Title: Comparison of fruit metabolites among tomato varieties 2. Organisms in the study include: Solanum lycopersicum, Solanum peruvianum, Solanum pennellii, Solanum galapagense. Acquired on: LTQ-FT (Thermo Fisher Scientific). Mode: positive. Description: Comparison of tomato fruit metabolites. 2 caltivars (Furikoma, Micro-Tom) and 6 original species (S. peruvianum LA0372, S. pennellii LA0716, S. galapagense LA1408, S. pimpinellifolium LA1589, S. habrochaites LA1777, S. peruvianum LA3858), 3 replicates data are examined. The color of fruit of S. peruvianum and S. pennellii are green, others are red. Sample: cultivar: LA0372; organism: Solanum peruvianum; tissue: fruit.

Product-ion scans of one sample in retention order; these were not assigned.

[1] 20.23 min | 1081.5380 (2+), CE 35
> 1063.038 18
> 1015.102 9
> 1000.065 31
> 990.961 21
> 919.185 11
> 853.048 48
> 852.393 19
> 844.471 8
> 843.633 39
> 771.688 18
> 769.412 8
> 768.281 13
> 762.756 10
> 625.340 29
> 624.345 57
> 607.419 18
> 606.319 54
> 570.179 7
> 463.334 45
> 462.316 100
> 445.313 28
> 444.269 58

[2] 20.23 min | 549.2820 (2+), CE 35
> 918.220 18
> 755.873 14
> 683.355 13
> 624.363 68
> 583.466 15
> 537.542 22
> 536.474 11
> 531.346 93
> 530.634 14
> 526.833 16
> 522.649 17
> 517.217 14
> 513.174 19
> 489.104 20
> 487.682 16
> 462.363 100
> 457.056 13
> 456.403 31
> 439.501 17
> 416.065 21
> 387.263 15
> 294.993 30

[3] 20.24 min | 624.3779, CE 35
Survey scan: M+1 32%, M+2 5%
> 606.318 100
> 444.336 4
> 435.219 15
> 426.352 3
> 273.207 12
> 255.321 11

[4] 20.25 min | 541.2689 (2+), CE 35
> 736.518 100
> 680.363 3
> 679.751 3
> 525.598 5
> 509.653 7
> 491.359 11

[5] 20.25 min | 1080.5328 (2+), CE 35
> 1536.527 6
> 1356.243 5
> 1062.520 14
> 1061.871 8
> 999.416 14
> 990.324 12
> 948.323 11
> 930.268 8
> 918.273 12
> 900.141 8
> 852.261 36
> 843.405 20
> 834.157 6
> 786.455 21
> 771.353 15
> 768.335 19
> 762.382 13
> 624.375 67
> 606.321 52
> 570.341 9
> 462.262 100
> 444.358 52

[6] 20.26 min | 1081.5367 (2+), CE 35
> 1387.342 10
> 1063.230 14
> 999.871 32
> 991.462 10
> 990.794 17
> 900.367 9
> 852.817 68
> 844.019 30
> 843.173 14
> 786.254 9
> 771.734 31
> 769.450 8
> 768.341 15
> 762.597 15
> 625.382 32
> 624.385 71
> 607.382 31
> 606.305 52
> 463.339 46
> 462.311 100
> 445.380 34
> 444.301 71

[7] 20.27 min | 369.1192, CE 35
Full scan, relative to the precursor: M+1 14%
> 177.031 100
> 145.116 6

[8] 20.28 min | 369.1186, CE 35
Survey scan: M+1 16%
> 177.024 100
> 145.076 7

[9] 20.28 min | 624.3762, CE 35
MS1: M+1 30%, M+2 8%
> 606.316 100
> 444.314 5
> 435.206 15
> 426.236 3
> 273.330 12
> 255.254 11

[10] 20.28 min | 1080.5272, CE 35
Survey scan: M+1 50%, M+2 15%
> 1062.437 48
> 1060.610 10
> 999.339 8
> 965.172 9
> 948.205 28
> 930.408 20
> 918.397 15
> 900.027 16
> 852.443 15
> 786.391 10
> 772.481 12
> 768.302 18
> 762.124 7
> 738.500 17
> 624.338 45
> 606.381 27
> 576.301 11
> 570.437 14
> 474.364 7
> 462.276 100
> 444.383 40
> 432.448 13

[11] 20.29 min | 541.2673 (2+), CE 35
> 737.394 5
> 736.617 100
> 680.145 6
> 626.387 2
> 525.647 6
> 509.754 7
> 497.765 3
> 491.508 14

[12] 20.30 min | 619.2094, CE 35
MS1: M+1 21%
> 610.367 11
> 603.294 40
> 601.308 100
> 600.381 29
> 595.668 16
> 591.019 10
> 589.272 12
> 583.137 35
> 573.298 11
> 554.158 22
> 519.751 13
> 477.253 10
> 457.243 28
> 456.459 23
> 440.266 17
> 439.185 18
> 403.193 14
> 371.070 12
> 336.008 11
> 335.142 10
> 324.963 13
> 283.241 12

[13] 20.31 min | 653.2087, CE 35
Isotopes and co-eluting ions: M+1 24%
> 636.440 3
> 635.395 22
> 634.337 7
> 607.510 3
> 597.693 3
> 593.398 52
> 592.380 100
> 575.606 8
> 574.510 11
> 546.391 3
> 545.507 4
> 490.687 2
> 473.229 3
> 440.907 2
> 434.992 2
> 319.302 6

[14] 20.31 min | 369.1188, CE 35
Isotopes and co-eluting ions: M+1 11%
> 351.214 3
> 333.149 2
> 329.240 3
> 235.113 5
> 193.042 7
> 177.105 100
> 145.026 7

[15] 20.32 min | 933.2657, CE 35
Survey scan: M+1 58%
> 771.072 100
> 625.079 3
> 479.106 23
> 317.113 80
> 302.281 6

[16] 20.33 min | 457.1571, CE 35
> 448.105 11
> 442.223 16
> 440.372 11
> 439.107 100
> 436.908 14
> 420.927 17
> 413.324 20
> 412.654 13
> 403.849 18
> 395.248 13
> 368.185 41
> 341.251 9
> 336.356 18
> 328.170 14
> 325.344 18
> 318.051 9
> 295.289 14
> 279.223 10
> 271.283 9
> 239.259 9
> 234.057 10
> 206.005 9

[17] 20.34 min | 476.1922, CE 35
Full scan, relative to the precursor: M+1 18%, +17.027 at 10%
> 459.098 8
> 458.087 13
> 449.289 2
> 356.099 2
> 314.193 100
> 297.248 2
> 282.830 4
> 191.139 4
> 177.169 14

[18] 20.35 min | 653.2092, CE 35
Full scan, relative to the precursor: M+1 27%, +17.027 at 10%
> 640.967 3
> 635.323 27
> 634.419 21
> 617.405 8
> 612.646 5
> 607.247 3
> 593.395 78
> 592.365 100
> 575.398 9
> 574.442 13
> 561.505 2
> 546.384 3
> 545.370 4
> 530.213 3
> 491.372 6
> 490.111 3
> 472.023 3
> 436.228 2
> 435.142 3
> 338.218 5
> 324.850 2
> 273.314 3

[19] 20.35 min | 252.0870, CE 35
> 234.052 90
> 206.099 3
> 134.067 100
> 116.017 4
> 88.025 3

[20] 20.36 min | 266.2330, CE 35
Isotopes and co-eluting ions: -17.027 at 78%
> 258.304 25
> 251.236 4
> 249.136 50
> 248.163 9
> 238.043 100
> 223.243 13
> 222.067 11
> 207.238 3
> 203.100 3
> 201.938 45
> 184.094 3
> 174.053 7
> 167.090 7
> 166.141 9
> 138.134 2

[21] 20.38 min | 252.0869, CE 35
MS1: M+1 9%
> 234.162 96
> 205.946 2
> 134.036 100
> 116.113 5
> 88.099 3

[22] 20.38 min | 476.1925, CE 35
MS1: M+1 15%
> 459.153 6
> 458.105 10
> 411.793 2
> 356.317 4
> 314.166 100
> 299.362 3
> 282.807 3
> 191.030 2
> 177.032 13

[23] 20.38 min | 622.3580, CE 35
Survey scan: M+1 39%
> 604.212 100
> 442.315 6
> 435.156 50
> 273.216 4
> 255.244 13

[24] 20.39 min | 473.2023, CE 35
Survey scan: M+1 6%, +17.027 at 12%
> 464.171 3
> 455.062 100
> 454.356 54
> 436.854 16
> 435.675 4
> 427.194 3
> 405.343 5
> 382.236 5
> 378.454 4
> 372.407 8
> 369.692 4
> 342.249 7
> 324.168 3
> 297.022 8
> 248.865 21
> 247.157 3
> 231.058 4
> 225.070 14
> 212.995 4
> 207.053 84
> 173.985 3
> 163.184 9

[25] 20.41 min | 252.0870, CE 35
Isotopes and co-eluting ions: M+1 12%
> 234.064 96
> 206.146 2
> 134.074 100
> 116.033 4
> 88.093 3

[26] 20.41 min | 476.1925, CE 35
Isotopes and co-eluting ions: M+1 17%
> 459.196 6
> 458.330 18
> 457.655 3
> 440.262 3
> 430.423 3
> 415.703 3
> 356.301 3
> 314.250 100
> 297.125 3
> 191.082 3
> 177.209 15

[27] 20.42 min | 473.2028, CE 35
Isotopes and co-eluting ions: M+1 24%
> 455.073 64
> 454.316 37
> 436.878 22
> 419.056 4
> 411.363 4
> 378.183 3
> 342.373 10
> 325.045 4
> 311.264 5
> 308.316 2
> 307.237 3
> 297.232 5
> 248.900 18
> 247.111 3
> 231.173 13
> 228.737 3
> 225.060 7
> 207.094 100
> 199.251 2
> 189.216 18
> 161.127 2
> 149.149 8

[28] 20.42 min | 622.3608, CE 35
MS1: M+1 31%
> 604.201 100
> 442.417 7
> 435.172 47
> 273.255 3
> 255.304 11

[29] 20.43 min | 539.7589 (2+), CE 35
> 742.263 15
> 709.017 9
> 530.589 35
> 522.179 99
> 521.212 100
> 509.007 11
> 504.201 50
> 503.208 63
> 501.101 10
> 493.301 10
> 492.417 8
> 486.297 12
> 485.371 22
> 483.006 13
> 470.784 15
> 468.247 12
> 397.281 8
> 381.166 23
> 379.420 9
> 349.010 12
> 315.376 9
> 219.386 10

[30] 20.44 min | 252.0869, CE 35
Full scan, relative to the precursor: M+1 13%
> 234.022 96
> 206.086 3
> 134.083 100
> 116.115 4
